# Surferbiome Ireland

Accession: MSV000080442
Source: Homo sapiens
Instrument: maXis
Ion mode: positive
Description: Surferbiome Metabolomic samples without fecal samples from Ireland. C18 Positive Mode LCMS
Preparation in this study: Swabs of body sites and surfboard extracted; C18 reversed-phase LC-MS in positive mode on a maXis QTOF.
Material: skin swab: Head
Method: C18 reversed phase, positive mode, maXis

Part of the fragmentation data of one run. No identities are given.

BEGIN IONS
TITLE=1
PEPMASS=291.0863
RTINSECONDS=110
139.0389 100
291.0888 52
123.0444 49
163.0356 24
176.0526 24
147.0443 23
239.1283 23
140.0473 21
197.1176 20
207.0643 19
120.0847 19
143.0984 19
165.0569 18
249.0805 18
239.1056 17
172.0116 17
132.1010 16
191.1629 16
177.0563 16
149.0977 16
224.0432 16
130.0488 15
END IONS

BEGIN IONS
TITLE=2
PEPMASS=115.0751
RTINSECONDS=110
97.0663 100
115.0757 60
END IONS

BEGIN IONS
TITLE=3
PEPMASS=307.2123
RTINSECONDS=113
307.2110 100
153.0018 52
149.0687 42
151.0850 39
138.0620 39
113.0609 38
137.0085 38
223.0923 38
157.0833 36
235.0931 36
265.0657 36
278.8890 36
199.1098 35
206.1212 35
139.0401 35
193.1442 35
289.1160 35
171.0121 34
149.0250 33
232.1338 33
192.0683 32
289.0653 32
END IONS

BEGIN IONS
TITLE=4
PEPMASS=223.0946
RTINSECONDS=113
223.0965 100
195.1190 17
211.0707 15
212.0914 14
171.1004 14
159.1003 12
191.0284 12
172.1186 11
198.2077 11
81.0696 11
127.1135 10
149.0614 10
198.1321 10
89.8847 10
134.0577 10
205.0864 10
135.0377 10
166.0650 10
109.0619 10
206.0869 10
178.1505 9
205.1434 9
END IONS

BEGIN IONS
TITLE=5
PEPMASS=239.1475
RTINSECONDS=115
133.0842 100
85.0331 86
171.0380 66
133.0629 65
181.0890 62
221.0926 61
112.1096 60
137.0618 59
176.9664 59
130.0941 57
99.0378 56
211.1226 55
89.0592 54
177.0934 53
221.1221 53
155.1038 51
192.1399 49
141.0915 48
195.0967 48
195.1356 47
143.1246 46
131.0504 43
END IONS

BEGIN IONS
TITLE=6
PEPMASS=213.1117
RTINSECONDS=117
155.0680 100
195.1006 91
155.1054 71
169.0860 69
111.0429 64
154.1274 63
133.0789 58
90.9412 55
174.0276 54
171.0483 53
99.0437 52
107.0513 51
195.0578 51
174.0853 47
203.0447 47
123.0744 46
191.0502 46
178.0947 45
84.9579 44
86.0571 44
152.0786 44
163.0382 44
END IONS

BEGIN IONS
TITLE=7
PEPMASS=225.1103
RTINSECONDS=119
225.1106 100
169.0912 32
168.1103 32
118.0675 31
150.1360 31
133.1001 30
166.0599 29
105.0737 26
179.0989 26
145.0670 26
153.0534 25
161.0922 25
206.0869 25
207.0954 24
123.0788 23
172.9959 23
207.1298 23
167.0707 22
99.0418 22
149.1050 21
181.1210 21
152.0443 20
END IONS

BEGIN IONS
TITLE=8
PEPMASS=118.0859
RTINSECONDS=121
118.0852 100
96.0458 4
END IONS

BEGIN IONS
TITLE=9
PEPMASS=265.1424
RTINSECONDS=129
157.1081 100
155.0320 98
252.7932 89
141.0930 87
173.1397 86
207.0658 85
119.0870 83
159.0826 83
211.1084 83
235.0990 83
185.0804 82
171.0925 81
215.0602 80
113.0588 79
189.9062 79
153.0902 76
107.0513 75
149.9582 75
242.0997 75
116.0672 74
247.1331 74
253.0840 71
END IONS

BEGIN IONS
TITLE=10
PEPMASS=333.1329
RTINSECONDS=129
167.0705 100
137.0585 70
211.0786 26
233.1130 20
174.0669 19
151.0434 18
132.0833 18
125.0583 17
185.0804 17
269.1297 17
138.0619 16
304.1201 16
190.1008 16
271.0988 16
150.0653 15
210.0668 15
165.0647 15
97.0302 14
235.0572 14
278.1027 14
149.0832 14
233.1403 14
END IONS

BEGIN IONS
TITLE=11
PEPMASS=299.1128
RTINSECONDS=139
268.0703 100
185.0821 84
259.0610 63
269.0776 63
189.0564 54
277.0721 53
223.0922 49
283.1548 44
209.0830 43
297.1641 42
170.0567 37
180.0312 36
277.0941 36
200.1068 34
244.0615 34
299.1125 33
163.1119 32
234.0852 32
127.0670 31
265.1757 31
280.1984 31
166.0618 30
END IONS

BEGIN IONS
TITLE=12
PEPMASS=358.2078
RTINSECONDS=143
341.1958 100
321.1865 73
199.1182 61
329.1442 61
133.0843 59
263.1637 58
272.0923 56
230.1391 55
253.1346 55
86.0959 52
96.0595 52
219.1019 52
193.0779 51
239.1492 51
338.1963 51
185.0846 50
259.1666 49
198.9864 48
303.1636 48
155.0676 47
163.0763 47
101.0619 46
END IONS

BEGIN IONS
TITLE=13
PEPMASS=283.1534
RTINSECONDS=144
283.1515 100
266.1411 12
267.1527 12
247.1314 11
239.1264 10
265.1035 9
217.1291 9
281.0575 9
109.0695 8
152.0614 8
173.1382 8
197.0590 8
241.0739 8
248.2405 8
147.1140 8
208.1036 8
261.1030 8
140.0521 8
169.0834 8
111.0492 8
221.0423 8
99.0502 8
END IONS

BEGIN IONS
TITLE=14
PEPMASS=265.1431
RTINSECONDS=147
265.1414 100
123.0808 21
111.0436 20
229.1451 20
159.0769 16
121.0668 15
221.1188 15
93.0709 15
131.0940 15
117.0736 14
175.0704 14
167.1059 14
211.1367 14
226.9833 13
147.1138 13
148.0943 13
99.0436 12
101.0618 12
175.0936 12
111.0826 12
219.0575 12
147.0801 12
END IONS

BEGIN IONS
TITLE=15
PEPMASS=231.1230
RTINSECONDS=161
231.1267 100
184.1696 61
213.1082 59
95.0868 40
169.0831 29
139.0749 28
154.0754 26
220.0943 24
142.0657 23
167.1063 23
214.1010 23
175.0966 22
197.1173 22
179.1051 22
174.1060 22
197.1732 22
213.1299 22
111.0868 21
182.1173 21
217.1199 21
121.1040 21
214.1317 21
END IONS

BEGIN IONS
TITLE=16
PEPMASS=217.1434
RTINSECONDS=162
217.1426 100
125.0962 37
201.0894 21
201.1078 20
183.1007 17
95.0842 15
87.0427 12
153.0925 12
159.0992 11
85.0311 11
131.0845 11
85.0627 11
141.0889 11
131.1031 10
117.0564 10
181.0887 10
137.0954 10
163.0761 10
186.0702 10
111.0398 10
119.0825 10
169.0599 9
END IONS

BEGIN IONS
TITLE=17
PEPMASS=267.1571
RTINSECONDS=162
249.1122 100
267.1576 89
250.1179 23
249.1498 16
161.0943 12
187.0746 11
159.0796 11
231.1297 10
187.0931 8
219.1011 8
205.0850 7
203.0699 7
259.1278 6
167.1030 6
130.0767 6
170.0713 6
203.1020 6
232.1425 6
221.1233 6
175.0184 6
206.0921 6
192.0679 5
END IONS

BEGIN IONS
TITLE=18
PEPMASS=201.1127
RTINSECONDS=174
109.0976 100
173.1194 84
155.1089 83
159.1052 70
119.0870 68
127.0714 66
171.0639 63
167.1015 62
174.1298 62
110.1065 61
184.9993 58
137.0948 55
183.0982 53
183.0227 52
110.0627 51
159.9639 51
182.0800 51
185.1128 51
165.1594 50
95.0587 49
128.1156 49
177.9806 49
END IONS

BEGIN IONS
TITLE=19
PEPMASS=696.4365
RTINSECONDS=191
696.4385 100
353.1953 75
395.2036 67
133.0880 52
351.2100 48
181.0491 40
309.1714 40
145.0596 36
321.1635 33
327.1705 33
409.2200 33
177.1147 32
365.1928 30
367.2010 30
680.4214 30
397.2139 30
436.1756 29
183.0360 27
109.1008 26
397.1838 26
177.0921 25
427.2691 25
END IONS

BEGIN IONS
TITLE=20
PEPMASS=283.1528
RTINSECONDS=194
283.1497 100
188.1133 87
265.1422 61
253.0948 55
112.0822 49
151.1105 48
207.1067 48
178.0972 40
267.1569 37
189.1180 36
119.0912 35
113.0946 34
159.0599 34
249.2404 33
269.1380 33
240.9996 32
99.0436 32
115.0777 32
157.1005 32
225.1456 31
223.1180 30
133.1018 30
END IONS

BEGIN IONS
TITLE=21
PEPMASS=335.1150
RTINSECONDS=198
230.0709 100
105.0330 15
160.9911 11
267.0552 10
285.0627 9
231.0735 7
179.0027 7
197.0126 6
215.0231 5
145.0173 5
149.0575 5
145.0898 4
207.0531 4
286.0700 3
249.0376 3
163.0285 3
181.0405 3
106.0354 3
180.0018 3
233.0765 3
164.9831 2
299.1743 2
END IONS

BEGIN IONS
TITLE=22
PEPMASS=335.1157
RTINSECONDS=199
230.0699 100
105.0333 20
149.0601 14
285.0609 13
207.0545 13
160.9906 11
106.0352 11
232.0686 10
267.0543 10
197.0121 9
215.0202 9
179.0003 9
231.0719 8
299.1875 7
225.0643 6
249.0475 5
280.1682 5
299.1522 5
295.0427 4
161.0996 4
230.9267 4
236.1027 4
END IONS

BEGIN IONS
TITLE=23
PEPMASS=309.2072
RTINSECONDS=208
307.2093 100
290.2111 61
293.1852 59
289.1813 55
293.2202 49
293.2042 45
167.0696 43
109.0999 42
248.1716 42
273.1425 41
273.1853 41
291.1969 41
169.0853 39
275.1981 39
127.1095 36
191.1711 33
127.0765 32
259.0673 32
153.0056 32
173.0979 31
83.0866 30
97.0655 30
END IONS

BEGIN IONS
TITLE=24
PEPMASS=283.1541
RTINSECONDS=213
253.0866 100
208.1267 99
227.1275 94
249.1853 84
111.0430 77
149.0177 77
279.1082 76
170.0905 69
243.0999 68
266.0894 68
176.0818 67
266.1516 67
197.0564 66
225.1076 66
168.0821 65
219.1418 65
104.1020 64
143.0676 64
153.0863 64
166.0497 64
171.0979 64
247.1801 64
END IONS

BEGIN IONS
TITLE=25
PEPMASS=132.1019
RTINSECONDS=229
132.1038 100
86.0974 59
93.8975 21
113.9673 20
87.1003 20
105.0655 17
END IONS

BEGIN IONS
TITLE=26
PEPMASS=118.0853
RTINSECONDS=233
118.0868 100
80.8674 14
90.9507 13
85.9631 2
END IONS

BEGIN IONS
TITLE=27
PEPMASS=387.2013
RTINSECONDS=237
351.2183 100
387.1979 72
355.1162 70
109.0992 64
119.0836 52
293.1804 47
143.0675 46
97.0669 45
325.1202 44
173.0612 43
175.0965 43
333.2048 43
352.2243 41
187.0924 41
335.2159 40
167.1050 39
385.2425 37
194.0864 37
371.2496 37
183.0830 33
191.0365 33
251.1649 33
END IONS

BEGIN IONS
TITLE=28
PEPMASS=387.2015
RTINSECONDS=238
387.2020 100
351.2158 65
245.1407 40
167.0678 38
169.0842 36
369.1963 36
385.2567 34
313.1567 34
209.1203 32
123.0411 31
352.2252 30
199.0954 29
191.0680 27
151.1091 26
335.2194 26
227.1226 25
377.6766 25
231.0473 24
175.0357 24
211.0992 24
369.2210 24
228.1358 23
END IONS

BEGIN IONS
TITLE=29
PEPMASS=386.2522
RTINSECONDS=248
351.2167 100
352.2237 52
369.2328 40
315.2015 26
195.0977 25
384.2369 24
157.1281 22
367.2399 22
133.0630 20
205.1634 20
386.2549 20
191.1411 20
214.8476 20
308.1094 19
333.2098 19
271.1523 19
289.1025 19
332.1961 19
267.1573 18
384.6981 18
103.0400 18
178.0762 18
END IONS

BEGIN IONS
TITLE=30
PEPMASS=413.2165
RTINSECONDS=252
413.2221 100
279.1417 61
395.2373 61
227.1286 58
123.0805 56
167.1053 56
397.2270 55
396.2650 52
379.2505 51
209.1167 47
398.1790 46
321.2578 45
101.0579 44
183.1046 43
381.2317 42
125.0965 41
377.2370 41
123.1207 41
276.1370 41
383.1047 40
183.1491 40
361.2437 40
END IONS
